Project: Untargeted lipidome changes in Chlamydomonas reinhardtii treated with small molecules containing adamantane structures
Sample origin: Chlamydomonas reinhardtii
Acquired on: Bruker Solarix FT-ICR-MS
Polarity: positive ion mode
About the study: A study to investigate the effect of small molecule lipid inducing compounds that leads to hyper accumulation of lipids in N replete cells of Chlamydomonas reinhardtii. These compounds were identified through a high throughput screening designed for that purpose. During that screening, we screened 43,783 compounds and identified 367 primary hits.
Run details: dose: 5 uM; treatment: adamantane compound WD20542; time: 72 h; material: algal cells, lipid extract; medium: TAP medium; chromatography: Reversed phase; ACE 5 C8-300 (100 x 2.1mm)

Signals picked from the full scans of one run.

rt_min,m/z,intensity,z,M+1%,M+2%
26.35,152.120,1.8e6,-,-,-
26.36,853.686,6.5e6,1,59,-
26.36,253.518,5.7e6,3,55,-
26.36,1520.123,4.2e6,-,-,-
26.36,1631.236,3.9e6,-,-,-
26.36,794.575,2.3e6,-,-,-
26.36,190.396,2.2e6,-,-,-
26.36,1444.096,2.1e6,-,-,-
26.36,761.058,1.9e6,-,-,-
26.37,380.762,5.7e6,-,-,-
26.37,938.659,5.0e6,1,65,-
26.37,888.512,3.0e6,1,60,-
26.37,1522.134,2.2e6,-,-,-
26.38,1940.761,4.6e6,-,-,-
26.38,1928.236,4.2e6,-,-,-
26.38,1442.038,3.1e6,-,-,-
26.38,154.413,1.9e6,-,-,-
26.38,766.580,1.9e6,1,55,-
26.39,1632.236,4.1e6,-,-,-
26.39,1494.690,3.9e6,1,55,24
26.39,1924.085,3.0e6,-,-,-
26.39,380.746,2.4e6,-,-,-
26.39,1605.746,1.7e6,1,65,-
26.40,190.161,2.8e6,-,-,-
26.40,190.165,2.2e6,-,-,-
26.40,1494.394,2.1e6,1,69,-
26.40,914.738,2.1e6,1,57,-
26.40,380.825,2.1e6,-,-,-
26.42,735.768,7.6e6,-,-,-
26.42,735.256,5.8e6,-,-,-
26.42,253.558,4.2e6,-,-,-
26.42,735.192,4.0e6,-,-,-
26.42,735.160,3.0e6,-,-,-
26.42,1443.102,2.9e6,-,-,-
26.42,735.133,2.8e6,-,-,-
26.42,734.954,2.0e6,-,-,-
26.43,183.893,6.6e6,-,-,-
26.43,1468.401,5.4e6,-,-,-
26.43,1493.686,4.6e6,-,-,-
26.43,760.242,4.0e6,-,-,-
26.43,747.080,3.0e6,1,28,-
26.43,735.036,2.2e6,-,-,-
26.43,735.976,1.9e6,-,-,-
26.44,888.662,5.6e6,-,-,-
26.44,819.652,5.0e6,-,-,-
26.44,1520.082,4.8e6,1,94,56
26.44,1633.199,3.3e6,-,-,-
26.44,380.246,3.3e6,-,-,-
26.44,854.664,2.9e6,-,-,-
26.44,1493.390,2.3e6,-,-,-
26.44,1604.996,2.2e6,1,89,-
26.44,183.886,1.8e6,-,-,-
26.45,854.699,3.0e6,-,-,-
26.45,190.156,2.6e6,-,-,-
26.45,938.623,2.6e6,1,38,-
26.45,864.639,2.2e6,1,65,-
26.45,736.099,1.8e6,-,-,-
26.46,380.817,7.4e6,-,-,-
26.46,380.793,6.3e6,-,-,-
26.46,761.656,5.3e6,-,-,-
26.46,761.767,3.2e6,-,-,-
26.46,190.161,2.7e6,-,-,-
26.46,735.268,2.6e6,-,-,-
26.46,792.688,1.7e6,-,-,-
26.47,1493.899,5.4e6,1,99,-
26.47,735.730,5.0e6,-,-,-
26.47,734.224,3.8e6,-,-,-
26.47,820.627,3.4e6,-,-,-
26.47,381.299,2.5e6,-,-,-
26.47,245.535,1.7e6,-,-,-
26.48,1936.568,5.6e6,-,-,-
26.48,735.069,3.3e6,-,-,-
26.48,747.587,1.7e6,-,-,-
26.49,183.915,5.9e6,-,-,-
26.49,735.798,3.0e6,-,-,-
26.49,871.505,2.6e6,1,72,-
26.49,1442.058,2.1e6,-,-,-
26.49,1526.118,1.8e6,-,-,-
26.50,368.308,4.9e6,-,-,-
26.50,734.818,4.8e6,-,-,-
26.50,380.834,4.5e6,-,-,-
26.50,1493.777,4.5e6,1,109,-
26.50,253.886,4.2e6,-,-,-
26.50,368.324,2.4e6,-,-,-
26.50,253.524,2.4e6,-,-,-
26.50,734.985,2.3e6,-,-,-
26.50,245.545,2.2e6,-,-,-
26.50,734.928,2.1e6,-,-,-
26.50,1398.984,2.1e6,-,-,-
26.52,1932.393,5.1e6,-,-,-
26.52,734.026,2.8e6,-,-,-
26.52,1495.906,2.7e6,-,-,-
26.52,368.042,2.4e6,-,-,-
26.52,489.432,1.8e6,-,-,-
26.52,1008.655,1.8e6,-,-,-
26.53,734.067,6.6e6,-,-,-
26.53,792.516,5.0e6,-,-,-
26.53,734.846,3.9e6,-,-,-
26.53,1608.270,3.8e6,-,-,-
26.53,1493.510,2.7e6,1,83,-
26.53,1516.048,1.8e6,1,107,-
26.53,368.243,1.8e6,-,-,-
26.54,183.915,6.2e6,-,-,-
26.54,1490.038,6.0e6,1,94,51
26.54,1470.977,5.6e6,1,27,-
26.54,1469.341,3.6e6,-,-,-
26.54,734.874,3.3e6,-,-,-
26.54,1492.060,3.1e6,-,-,-
26.54,736.864,1.9e6,-,-,-
26.55,760.761,5.1e6,-,-,-
26.55,1469.464,4.6e6,-,-,-
26.55,757.545,3.7e6,-,-,-
26.55,760.826,3.7e6,-,-,-
26.55,154.421,3.5e6,-,-,-
26.55,733.999,3.3e6,-,-,-
26.55,731.554,2.6e6,-,-,-
26.55,1467.150,2.4e6,-,-,-
26.55,734.942,2.3e6,-,-,-
26.55,733.923,1.9e6,-,-,-
26.55,154.419,1.9e6,-,-,-
26.56,154.416,3.0e6,-,-,-
26.56,367.038,2.8e6,-,-,-
26.56,1495.790,2.2e6,-,-,-
26.56,2202.420,2.1e6,-,-,-
26.56,489.460,1.8e6,3,78,-
26.57,734.087,6.3e6,-,-,-
26.57,245.226,4.8e6,-,-,-
26.57,738.573,3.7e6,-,-,-
26.57,367.855,3.2e6,-,-,-
26.57,867.659,3.1e6,-,-,-
26.58,367.752,6.4e6,-,-,-
26.58,734.191,4.6e6,-,-,-
26.58,928.542,4.6e6,1,68,-
26.58,737.426,4.0e6,-,-,-
26.58,736.738,3.2e6,-,-,-
26.58,737.624,2.8e6,-,-,-
26.58,1634.205,1.9e6,-,-,-
26.59,734.763,6.4e6,-,-,-
26.59,888.694,4.1e6,-,-,-
26.59,1007.648,3.2e6,-,-,-
26.59,794.594,3.1e6,-,-,-
26.59,183.640,2.8e6,-,-,-
26.59,1000.691,2.5e6,-,-,-
26.59,734.900,2.4e6,-,-,-
26.59,734.998,2.2e6,-,-,-
26.59,253.526,2.0e6,-,-,-
26.60,734.793,5.0e6,-,-,-
26.60,734.139,4.3e6,-,-,-
26.60,1610.209,1.9e6,-,-,-
26.60,1583.139,1.9e6,-,-,-
26.62,1467.408,7.4e6,1,85,79
26.62,1469.695,6.4e6,1,37,-
26.62,893.699,5.3e6,-,-,-
26.62,1608.266,4.8e6,-,-,-
26.62,734.832,3.7e6,-,-,-
26.62,733.971,2.2e6,-,-,-
26.63,867.686,6.4e6,-,-,-
26.63,245.175,3.4e6,-,-,-
26.64,735.314,5.9e6,-,-,-
26.64,1397.981,3.6e6,-,-,-
26.64,734.860,3.5e6,-,-,-
26.64,1609.210,3.3e6,-,-,-
26.64,367.725,3.1e6,-,-,-
26.64,894.677,2.0e6,-,-,-
26.64,736.163,2.0e6,-,-,-
26.65,890.737,5.7e6,1,55,-
26.65,734.266,4.6e6,-,-,-
26.65,1609.256,3.0e6,-,-,-
26.65,855.704,2.6e6,1,70,-
26.65,734.970,2.2e6,-,-,-
26.66,367.344,5.6e6,-,-,-
26.66,841.645,1.9e6,-,-,-
26.66,893.495,1.8e6,-,-,-
26.67,866.626,4.5e6,1,58,-
26.67,1396.977,4.1e6,-,-,-
26.67,761.692,3.3e6,-,-,-
26.68,1940.753,4.5e6,-,-,-
26.68,840.670,4.2e6,1,47,-
26.68,154.424,3.0e6,-,-,-
26.68,735.038,2.4e6,-,-,-
26.68,734.914,2.3e6,-,-,-
26.68,736.176,2.1e6,-,-,-
26.69,245.223,4.3e6,-,-,-
26.69,735.159,3.6e6,-,-,-
26.69,734.887,2.9e6,-,-,-
26.69,245.528,2.9e6,-,-,-
26.69,892.635,2.6e6,1,66,-
26.69,736.112,1.9e6,-,-,-
26.69,736.052,1.9e6,-,-,-
26.70,183.890,2.6e6,-,-,-
26.72,892.695,6.9e6,-,-,-
26.72,367.837,6.2e6,-,-,-
26.72,735.260,6.0e6,-,-,-
26.72,760.230,3.3e6,-,-,-
26.72,793.674,2.7e6,-,-,-
26.73,761.357,4.3e6,1,26,-
26.73,760.803,3.0e6,-,-,-
26.73,760.866,2.6e6,-,-,-
26.73,735.021,2.2e6,-,-,-
26.73,761.162,2.0e6,-,-,-
26.74,736.781,2.2e6,-,-,-
26.74,866.481,2.1e6,1,63,-
26.74,1585.148,1.7e6,-,-,-
26.74,866.752,1.7e6,1,56,-
26.75,734.253,4.0e6,-,-,-
26.75,842.680,3.1e6,-,-,-
26.75,761.678,2.9e6,1,31,-
26.75,735.087,2.0e6,-,-,-
26.76,1468.905,6.8e6,-,-,-
26.76,760.739,4.1e6,-,-,-
26.76,756.390,2.0e6,1,51,-
26.78,734.731,7.4e6,-,-,-
26.78,735.212,4.4e6,-,-,-
26.78,735.155,2.5e6,-,-,-
26.79,768.616,5.9e6,1,20,-
26.79,819.641,5.9e6,1,66,18
26.79,734.803,3.7e6,-,-,-
26.79,793.661,2.9e6,-,-,-
26.79,792.367,1.8e6,1,52,-
26.79,1612.224,1.7e6,-,-,-
26.80,794.616,5.5e6,-,-,-
26.80,749.581,5.3e6,-,-,-
26.80,750.588,4.2e6,1,29,-
26.81,735.060,2.3e6,-,-,-
26.83,776.564,4.1e6,1,67,-
26.83,712.644,2.6e6,-,-,-
26.84,792.443,7.2e6,1,48,15
26.84,396.315,3.2e6,2,45,-
26.84,749.552,3.0e6,-,-,-
26.84,367.747,2.7e6,-,-,-
26.84,383.317,2.7e6,2,44,-
26.84,738.541,1.8e6,-,-,-
26.85,380.790,6.4e6,2,25,-
26.85,756.500,6.2e6,1,49,-
26.85,1936.575,5.8e6,-,-,-
26.85,767.521,3.8e6,1,35,-
26.85,820.600,2.9e6,1,44,-
26.85,646.202,2.7e6,-,-,-
26.86,383.309,3.8e6,2,55,-
26.86,896.711,3.8e6,-,-,-
26.86,929.508,3.4e6,-,-,-
26.86,928.344,1.7e6,-,-,-
26.87,712.616,5.1e6,1,41,-
26.87,1940.769,4.6e6,-,-,-
26.87,767.643,4.2e6,1,37,-
26.87,396.305,3.8e6,2,50,-
26.87,154.423,3.5e6,-,-,-
26.87,776.526,3.4e6,1,56,-
26.87,872.535,3.0e6,-,-,-
26.87,1213.026,1.8e6,-,-,-
26.87,735.192,1.7e6,-,-,-
26.87,819.534,1.7e6,-,-,-
26.88,154.427,2.9e6,-,-,-
26.88,735.770,2.9e6,-,-,-
26.88,735.310,2.7e6,2,77,-
26.88,712.669,2.2e6,1,39,-
26.88,646.123,2.1e6,-,-,-
26.89,928.504,6.1e6,-,-,-
26.89,383.294,4.4e6,2,54,-
26.89,894.507,3.7e6,1,59,-
26.89,1585.214,1.9e6,1,97,-
26.90,380.297,6.0e6,-,-,-
26.90,1932.399,5.2e6,-,-,-
26.90,154.425,3.3e6,-,-,-
26.90,434.361,2.9e6,2,62,-
26.90,820.645,2.8e6,1,43,-
26.90,1496.057,2.1e6,-,-,-
26.90,954.579,1.7e6,-,-,-
26.91,756.447,1.8e6,-,-,-
26.93,896.718,4.6e6,1,44,-
26.93,737.591,3.8e6,-,-,-
26.94,722.524,2.9e6,-,-,-
26.94,881.669,2.4e6,-,-,-
26.94,645.686,2.3e6,-,-,-
26.94,749.571,2.2e6,-,-,-
26.94,381.278,1.8e6,-,-,-
26.95,868.502,6.2e6,1,62,-
26.95,396.290,5.2e6,2,53,-
26.96,646.145,3.0e6,-,-,-
26.97,1932.434,5.1e6,-,-,-
26.97,928.428,3.0e6,1,55,-
26.97,1688.980,2.2e6,-,-,-
26.98,792.505,6.9e6,1,52,-
26.98,881.690,2.4e6,1,45,-
26.99,434.347,4.6e6,2,58,-
26.99,880.612,3.0e6,1,66,-
26.99,819.620,2.9e6,-,-,-
26.99,244.844,2.5e6,-,-,-
26.99,380.318,2.1e6,-,-,-
26.99,696.637,2.0e6,-,-,-
27.00,696.674,2.2e6,1,54,-
27.00,734.251,1.8e6,-,-,-
27.01,367.810,4.3e6,2,29,-
27.01,880.686,3.8e6,-,-,-
27.01,1689.990,1.9e6,1,68,-
27.03,895.517,2.2e6,-,-,-
27.04,895.679,6.7e6,-,-,-
27.04,421.324,2.1e6,2,61,-
27.05,842.626,6.9e6,1,64,-
27.05,928.593,5.9e6,-,-,-
27.05,447.335,5.2e6,2,61,-
27.05,842.564,3.2e6,1,63,-
27.05,380.296,2.9e6,-,-,-
27.05,244.886,2.7e6,-,-,-
27.05,447.353,2.5e6,2,62,-
27.05,845.708,2.1e6,-,-,-
27.05,967.680,2.1e6,-,-,-
27.06,872.536,3.6e6,1,35,-
27.06,696.653,2.0e6,-,-,-
27.07,367.256,3.9e6,-,-,-
27.07,966.605,2.6e6,-,-,-
27.07,1688.920,2.0e6,-,-,-
27.07,663.409,1.9e6,1,62,-
27.09,748.569,2.1e6,-,-,-
27.10,244.878,2.5e6,-,-,-
27.11,871.468,4.5e6,1,60,-
27.13,1139.096,2.1e6,-,-,-
27.14,844.637,5.2e6,-,-,-
27.14,1004.757,2.5e6,1,60,-
27.14,966.528,1.7e6,1,67,-
27.15,966.705,3.8e6,1,64,-
27.15,722.557,2.6e6,-,-,-
27.16,722.473,1.8e6,-,-,-
27.17,367.320,3.1e6,-,-,-
27.17,845.640,2.9e6,-,-,-
27.18,845.646,3.0e6,-,-,-
27.18,842.700,1.8e6,-,-,-
27.19,367.788,6.6e6,-,-,-
27.20,435.353,3.7e6,2,55,-
27.20,870.528,3.6e6,-,-,-
27.20,722.546,2.4e6,-,-,-
27.21,1928.277,4.3e6,-,-,-
27.21,819.607,1.9e6,-,-,-
27.21,818.581,1.8e6,-,-,-
27.21,646.451,1.7e6,-,-,-
27.23,735.438,4.7e6,-,-,-
27.23,845.694,4.6e6,-,-,-
27.23,844.579,4.0e6,1,63,-
27.23,367.310,2.7e6,-,-,-
27.23,896.530,2.5e6,-,-,-
27.23,645.984,2.4e6,-,-,-
27.23,422.331,1.9e6,2,62,-
27.24,663.440,2.5e6,-,-,-
27.25,871.530,6.3e6,-,-,-
27.25,1936.611,5.8e6,-,-,-
27.25,1940.804,4.7e6,-,-,-
27.26,1038.848,3.3e6,1,71,41
27.26,912.757,1.8e6,-,-,-
27.26,435.865,1.7e6,-,-,-
27.26,938.692,1.7e6,1,88,-
27.27,844.716,7.6e6,1,59,-
27.27,871.403,2.7e6,-,-,-
27.27,448.359,2.5e6,-,-,-
27.27,939.789,1.8e6,-,-,-
27.27,1064.646,1.7e6,1,75,34
27.28,1064.863,4.4e6,1,70,-
27.28,722.580,2.2e6,-,-,-
27.29,872.535,4.3e6,-,-,-
27.29,435.367,3.2e6,-,-,-
27.29,1038.798,2.5e6,-,-,-
27.30,448.342,5.6e6,2,61,-
27.30,1174.846,2.6e6,1,78,-
27.30,740.644,2.6e6,-,-,-
27.30,938.784,2.3e6,-,-,-
27.31,709.630,2.7e6,-,-,-
27.31,740.699,2.5e6,-,-,-
27.31,793.585,2.1e6,-,-,-
27.31,748.582,2.0e6,-,-,-
27.31,740.590,1.8e6,-,-,-
27.32,734.391,2.8e6,1,54,-
27.32,740.675,2.4e6,-,-,-
27.34,1200.862,2.0e6,-,-,-
27.34,646.044,1.9e6,-,-,-
27.34,872.404,1.7e6,-,-,-
27.35,1022.858,3.7e6,-,-,-
27.35,826.605,1.9e6,-,-,-
27.35,1064.817,1.9e6,-,-,-
27.36,1049.825,3.6e6,1,39,-
27.37,1048.659,2.8e6,1,75,34
27.37,1048.747,2.8e6,1,84,-
27.37,711.559,2.3e6,-,-,-
27.38,1048.869,7.4e6,1,79,32
27.38,260.904,5.4e6,-,-,-
27.38,260.915,4.7e6,-,-,-
27.38,1023.861,2.7e6,1,39,-
27.38,722.556,2.2e6,-,-,-
27.38,1635.355,1.9e6,1,129,-
27.40,1022.655,1.8e6,1,74,-
27.42,783.492,4.6e6,-,-,-
27.42,788.642,2.5e6,-,-,-
27.42,724.681,2.4e6,1,65,-
27.42,774.583,2.3e6,-,-,-
27.44,711.529,2.5e6,-,-,-
27.44,1456.859,2.5e6,-,-,-
27.44,1661.371,2.0e6,1,112,-
27.44,1002.683,1.9e6,-,-,-
27.45,850.736,4.8e6,-,-,-
27.45,1642.990,3.0e6,1,92,-
27.45,724.704,2.8e6,1,52,-
27.45,792.629,2.7e6,-,-,-
